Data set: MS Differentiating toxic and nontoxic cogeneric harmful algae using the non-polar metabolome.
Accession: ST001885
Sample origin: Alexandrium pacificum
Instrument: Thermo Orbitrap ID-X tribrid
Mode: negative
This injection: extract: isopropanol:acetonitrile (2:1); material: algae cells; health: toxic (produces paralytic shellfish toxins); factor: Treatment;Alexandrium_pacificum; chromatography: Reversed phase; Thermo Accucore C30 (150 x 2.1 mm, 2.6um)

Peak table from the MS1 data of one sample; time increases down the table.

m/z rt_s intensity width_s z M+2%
1739.123 196 1.3e5 2 1 -
791.487 197 6.9e5 5 1 17
691.455 197 3.6e5 6 1 -
858.501 197 1.1e5 4 - -
1588.129 198 5.6e5 4 1 60
757.574 198 1.7e5 7 - -
935.514 198 4.3e5 6 1 31
1639.093 198 3.7e5 4 1 56
806.535 198 3.4e5 5 1 29
743.510 198 3.1e5 3 1 -
693.567 198 2.1e5 13 - -
523.438 198 1.8e5 5 - -
575.504 198 1.7e5 6 - -
754.475 198 1.6e5 7 - -
493.463 198 1.5e5 9 - -
873.515 198 1.5e5 5 1 -
790.548 198 1.5e5 4 - -
715.479 198 1.1e5 12 1 -
716.532 199 5.7e5 4 1 13
884.551 199 5.6e5 6 1 17
779.487 199 3.9e5 4 1 -
679.588 199 3.7e5 6 1 -
651.557 199 3.6e5 6 1 -
1422.993 199 3.3e5 3 1 49
495.443 199 2.2e5 6 1 -
649.468 199 2.1e5 4 - -
857.498 199 1.8e5 5 - -
549.490 199 1.8e5 8 1 -
707.583 199 1.8e5 8 - -
595.436 199 1.7e5 4 - -
931.688 199 1.4e5 9 1 -
789.483 199 7.0e5 4 1 -
579.499 199 5.0e5 6 1 -
985.518 199 4.4e5 5 1 18
688.461 199 3.3e5 4 - -
1257.855 199 2.6e5 2 1 53
705.471 199 2.1e5 5 1 27
922.431 199 2.1e5 3 - -
934.627 199 1.8e5 4 1 -
682.526 199 1.5e5 6 2 -
634.505 199 1.2e5 4 - -
591.499 199 1.2e5 7 - -
621.437 199 1.1e5 6 - -
755.468 199 1.1e5 5 - -
723.484 199 1.1e5 4 - -
581.515 200 7.3e5 6 1 -
493.427 200 5.4e5 4 1 -
607.530 200 4.9e5 5 1 -
453.395 200 4.5e5 4 1 -
563.504 200 3.4e5 6 1 -
691.479 200 3.0e5 11 1 -
423.384 200 2.8e5 4 - -
637.541 200 2.7e5 5 1 -
543.407 200 2.7e5 4 1 -
821.553 200 2.5e5 2 1 -
605.551 200 2.3e5 6 1 -
649.541 200 2.1e5 6 - -
635.525 200 1.9e5 6 1 -
639.557 200 1.6e5 6 - -
663.557 200 1.4e5 12 1 -
664.516 200 1.4e5 4 - -
729.471 200 1.4e5 4 - -
355.321 200 1.3e5 4 - -
549.433 200 1.3e5 3 - -
737.594 200 1.3e5 4 - -
511.438 200 1.3e5 7 - -
765.625 200 1.3e5 9 - -
745.466 200 1.3e5 4 - -
637.577 200 1.3e5 4 1 -
641.398 200 1.2e5 3 - -
789.495 200 6.6e5 4 1 15
694.437 200 5.8e5 4 - -
748.498 200 3.2e5 3 1 -
684.484 200 3.1e5 3 1 -
299.099 200 3.0e5 11 - -
760.558 200 2.8e5 4 1 -
551.506 200 2.3e5 4 - -
293.176 200 2.1e5 13 - -
1001.513 200 1.9e5 6 1 -
763.421 200 1.8e5 3 - -
765.404 200 1.7e5 4 - -
623.525 200 1.5e5 5 - -
553.483 200 1.4e5 5 - -
738.553 200 1.4e5 7 1 -
751.609 200 1.3e5 6 - -
709.599 200 1.3e5 7 1 -
727.515 200 1.2e5 4 - -
701.442 200 1.1e5 2 - -
815.499 201 4.1e5 4 1 -
670.482 201 2.5e5 3 1 29
911.514 201 1.9e5 3 1 -
890.600 201 1.7e5 4 1 -
818.497 201 1.6e5 8 1 -
653.572 201 1.5e5 8 1 -
551.469 201 1.5e5 13 - -
741.471 201 1.5e5 4 - -
535.474 201 1.4e5 14 - -
663.593 201 1.2e5 15 - -
1007.595 201 1.2e5 2 - -
710.558 201 1.7e5 6 1 -
794.488 201 1.4e5 2 - -
833.498 201 1.2e5 2 - -
625.422 201 1.2e5 5 - -
955.564 202 4.1e5 5 1 19
755.487 202 2.3e5 3 1 -
192.989 202 1.3e5 13 - -
993.664 203 4.9e5 4 1 23
855.488 203 1.9e5 3 1 -
643.479 203 1.6e5 4 - -
676.479 203 1.6e5 5 1 -
918.610 204 6.6e5 4 1 28
984.839 204 4.6e5 3 1 -
842.579 204 2.0e5 6 1 -
981.580 204 1.6e5 6 - -
156.981 204 1.2e5 7 - -
684.461 204 1.1e5 4 - -
827.786 204 5.5e5 4 1 29
652.479 204 3.7e5 4 1 -
621.452 204 2.7e5 4 1 -
458.397 204 2.7e5 3 - -
509.395 204 2.6e5 5 1 -
676.448 204 2.0e5 3 1 -
688.473 204 1.7e5 3 - -
800.486 204 1.4e5 4 1 -
734.477 204 1.4e5 3 - -
651.484 205 5.0e5 5 1 37
878.600 205 4.2e5 3 1 -
686.477 205 3.3e5 4 - -
773.500 205 3.0e5 4 1 -
159.975 205 2.6e5 5 - -
871.519 205 1.8e5 3 - -
619.530 205 1.7e5 4 1 -
791.543 205 1.6e5 4 1 -
1006.578 205 1.3e5 3 - -
690.466 205 1.1e5 4 - -
949.535 205 3.4e5 6 1 -
683.420 205 2.8e5 4 1 -
861.585 205 2.6e5 5 1 -
793.511 205 2.2e5 4 - -
623.435 205 1.7e5 8 - -
505.464 205 1.5e5 6 - -
744.482 206 6.2e5 4 1 -
1010.854 206 4.9e5 3 1 25
1283.701 206 3.9e5 4 1 28
845.553 206 2.1e5 3 1 -
792.563 206 1.2e5 6 - -
533.389 206 1.2e5 5 - -
635.489 206 1.2e5 6 - -
455.014 206 1.1e5 17 - -
670.401 206 1.1e5 2 - -
595.530 206 6.2e5 6 1 -
664.516 206 4.8e5 4 1 -
602.446 206 4.4e5 4 1 -
170.833 206 4.2e5 3 - -
467.411 206 3.4e5 7 1 -
818.579 206 3.4e5 3 1 -
813.516 206 3.1e5 4 1 -
437.400 206 3.0e5 6 1 -
627.484 206 2.7e5 3 - -
903.887 206 2.3e5 3 1 -
607.413 206 1.8e5 4 - -
693.603 206 1.7e5 11 - -
654.486 206 1.5e5 2 - -
842.564 206 1.2e5 3 - -
680.430 207 4.8e5 4 1 23
743.487 207 4.6e5 4 - -
933.502 207 4.2e5 3 1 -
509.495 207 2.9e5 6 1 -
197.808 207 2.9e5 3 - -
792.527 207 2.6e5 4 1 -
168.836 207 2.5e5 4 - -
675.484 207 2.0e5 10 - -
172.830 207 1.9e5 3 - -
195.811 207 1.8e5 3 - -
672.488 207 1.7e5 4 - -
634.424 207 1.5e5 4 - -
868.594 207 1.3e5 4 1 -
579.535 207 6.3e5 4 1 -
621.546 207 3.9e5 13 1 -
649.577 207 1.6e5 4 1 -
769.562 207 1.5e5 4 - -
199.805 207 1.2e5 3 - -
1079.286 207 1.2e5 3 - -
525.454 207 1.2e5 15 - -
697.449 208 5.8e5 3 1 -
493.427 208 5.2e5 4 1 -
921.539 208 5.1e5 3 1 -
869.542 208 4.9e5 4 1 -
628.461 208 4.8e5 7 - -
609.546 208 3.9e5 4 1 -
1015.529 208 3.4e5 4 1 -
650.500 208 3.1e5 4 1 -
545.422 208 2.6e5 4 1 -
696.453 208 2.0e5 3 - -
653.442 208 2.0e5 3 - -
757.574 208 1.8e5 7 1 -
499.380 208 1.8e5 4 1 -
571.436 208 1.7e5 4 - -
609.473 208 1.7e5 9 - -
889.616 208 1.6e5 3 - -
1380.937 208 1.1e5 2 - -
821.554 208 1.1e5 2 - -
686.500 209 3.3e5 4 1 -
1632.006 209 3.1e5 4 1 54
173.435 209 1.9e5 10 - -
1001.550 209 1.9e5 3 1 -
720.453 209 1.4e5 5 - -
710.476 209 1.3e5 3 - -
1615.033 209 1.2e5 3 - -
721.449 209 5.5e5 4 1 -
173.436 209 2.4e5 9 - -
1618.054 209 1.8e5 2 1 -
869.558 209 1.6e5 6 1 -
713.485 209 1.4e5 4 - -
769.484 210 5.7e5 4 1 -
1145.682 210 5.2e5 4 1 22
673.468 210 3.2e5 4 1 -
1553.957 210 2.2e5 4 1 60
865.409 210 1.8e5 4 1 44
813.481 210 1.6e5 4 - -
759.491 210 1.4e5 3 - -
682.526 210 1.3e5 3 - -
771.546 210 1.3e5 4 - -
625.422 210 1.2e5 2 - -
724.573 210 1.1e5 4 - -
640.461 210 3.9e5 6 1 -
770.487 210 1.6e5 3 - -
805.503 210 1.6e5 3 1 -
1600.045 211 4.9e5 4 1 49
730.475 211 2.5e5 4 - -
1632.071 211 1.8e5 4 1 -
1513.997 211 1.3e5 3 1 -
763.465 211 1.2e5 3 - -
743.511 211 5.6e5 4 1 16
1366.976 211 5.5e5 3 1 27
705.471 211 4.2e5 4 1 -
629.465 211 2.5e5 7 - -
850.588 211 2.0e5 4 1 -
999.498 211 2.0e5 4 1 -
891.530 211 1.4e5 4 - -
809.509 211 1.2e5 4 1 35
863.451 211 1.2e5 4 - -
763.501 211 1.1e5 4 - -
1386.981 212 2.6e5 2 1 42
231.932 212 1.6e5 9 - -
957.580 212 7.3e5 4 1 23
877.580 212 2.9e5 4 1 -
849.585 212 2.3e5 5 - -
656.466 213 2.3e5 2 - -
794.543 213 2.3e5 4 1 -
620.489 213 2.2e5 8 1 -
780.472 213 1.4e5 3 1 -
391.001 213 1.4e5 55 - -
734.483 214 4.4e5 2 1 -
869.543 214 3.3e5 5 1 -
1625.101 214 2.2e5 2 1 43
1495.060 214 1.6e5 3 1 -
467.422 214 1.5e5 6 - -
655.480 214 1.2e5 9 - -
1634.191 215 3.4e5 3 1 33
972.603 215 2.5e5 5 1 -
1764.234 215 1.6e5 3 1 53
764.545 215 1.5e5 4 1 -
842.561 215 2.4e5 4 1 -
894.587 215 1.8e5 5 1 29
1504.151 215 1.5e5 3 1 -
983.595 216 3.8e5 4 1 -
653.442 216 3.3e5 3 1 -
654.477 216 2.7e5 6 - -
727.515 216 1.9e5 10 1 -
1159.698 216 1.5e5 5 1 -
1725.200 216 1.2e5 3 1 -
1595.156 216 1.2e5 2 1 -
521.495 217 5.8e5 6 - -
603.447 217 2.5e5 3 - -
766.524 217 1.2e5 4 1 -
837.498 217 2.5e5 5 1 -
551.469 217 2.3e5 7 1 -
696.453 217 1.4e5 6 - -
697.449 218 4.9e5 5 1 -
499.431 218 1.3e5 5 - -
669.494 218 1.2e5 6 - -
659.445 219 3.7e5 5 1 29
660.461 219 3.1e5 4 1 -
522.498 219 2.6e5 5 - -
425.400 219 2.2e5 13 1 -
905.544 219 1.7e5 4 1 -
751.573 219 1.3e5 4 - -
829.547 219 1.3e5 4 - -
538.349 219 1.2e5 4 - -
707.487 219 1.1e5 8 - -
691.479 219 1.1e5 5 - -
571.436 219 5.1e5 4 1 -
864.546 219 4.3e5 4 - -
591.535 219 2.9e5 4 1 -
804.584 219 2.9e5 4 1 -
523.511 219 2.3e5 8 1 -
623.562 219 1.8e5 8 - -
759.482 219 1.4e5 5 - -
1617.140 219 1.4e5 3 1 72
721.599 219 1.3e5 10 - -
565.483 219 1.2e5 11 - -
633.546 219 1.2e5 12 - -
508.483 220 5.4e5 6 - -
917.546 220 4.7e5 4 1 -
701.500 220 4.2e5 14 1 -
815.532 220 3.6e5 4 1 -
1017.577 220 3.2e5 4 1 -
662.500 220 3.0e5 3 1 -
732.482 220 2.5e5 7 - -
696.542 220 2.5e5 4 1 -
597.452 220 2.4e5 4 1 -
578.523 220 1.9e5 7 - -
789.530 220 1.9e5 4 - -
433.263 220 1.8e5 3 - -
999.498 220 1.8e5 4 1 -
910.536 220 1.7e5 4 1 -
705.371 220 1.6e5 4 - -
694.607 220 1.5e5 12 - -
735.615 220 1.4e5 8 1 -
719.619 220 1.4e5 10 1 -
877.513 220 1.1e5 4 - -
663.557 220 1.1e5 8 - -
231.932 220 1.1e5 7 - -
722.468 220 5.5e5 3 - -
712.516 220 5.2e5 4 1 15
867.530 220 4.8e5 4 1 -
786.530 220 3.0e5 5 1 -
609.546 220 2.7e5 11 1 -
547.438 220 2.2e5 3 - -
649.468 220 2.0e5 5 1 -
523.474 220 1.7e5 7 - -
849.585 220 1.6e5 5 1 -
665.572 220 1.4e5 11 1 -
670.433 220 1.4e5 4 - -
705.604 220 1.1e5 9 - -
509.495 220 1.1e5 4 - -
595.530 221 3.9e5 8 1 -
933.567 221 3.2e5 6 1 -
861.546 221 2.5e5 3 1 -
647.453 221 2.3e5 6 1 -
663.593 221 1.5e5 10 1 -
1337.919 221 1.3e5 2 1 -
817.514 221 1.3e5 3 - -
691.458 221 1.2e5 5 - -
1099.664 221 1.2e5 4 - -
997.519 221 1.2e5 3 1 -
719.510 221 1.2e5 7 - -
579.535 221 4.8e5 8 1 -
621.521 221 4.8e5 8 1 24
521.459 221 3.4e5 9 1 -
679.588 221 1.9e5 10 - -
579.499 221 1.7e5 10 - -
699.499 221 1.7e5 4 - -
455.422 221 1.6e5 4 - -
643.494 221 1.6e5 4 - -
677.572 221 1.4e5 11 - -
637.541 221 1.3e5 10 - -
749.557 221 1.1e5 6 - -
983.595 222 6.3e5 4 1 24
1361.919 222 5.6e5 4 1 41
1093.302 222 5.4e5 3 1 -
607.530 222 2.4e5 7 1 -
897.589 222 2.4e5 4 1 -
735.465 222 1.8e5 4 1 -
749.630 222 1.5e5 11 - -
653.500 222 1.4e5 8 1 -
664.516 222 1.4e5 7 - -
811.498 222 1.3e5 5 1 -
677.609 222 1.3e5 9 - -
465.432 222 1.3e5 6 - -
495.443 222 1.2e5 11 - -
661.577 222 1.2e5 11 - -
758.498 222 4.5e5 4 1 -
823.569 222 4.4e5 5 1 22
845.542 222 3.2e5 4 1 -
913.498 222 3.0e5 4 1 -
931.523 222 2.9e5 4 1 -
159.975 222 2.1e5 7 - -
806.498 222 2.0e5 7 - -
605.551 222 1.9e5 9 - -
649.614 222 1.8e5 7 - -
865.514 222 1.7e5 6 - -
549.454 222 1.6e5 4 - -
593.515 222 1.4e5 8 1 -
707.583 222 1.3e5 11 - -
795.521 222 1.2e5 8 - -
765.625 222 1.1e5 13 - -
621.546 223 4.0e5 9 1 -
411.221 223 3.2e5 4 - -
1049.661 223 2.8e5 3 1 -
720.448 223 2.3e5 4 1 -
479.375 223 1.3e5 4 - -
616.461 223 1.3e5 4 1 -
311.296 223 1.3e5 5 - -
1161.636 223 1.1e5 3 1 -
692.591 223 1.1e5 9 - -
637.569 223 1.1e5 11 - -
749.515 224 6.2e5 4 1 14
481.427 224 2.6e5 9 1 -
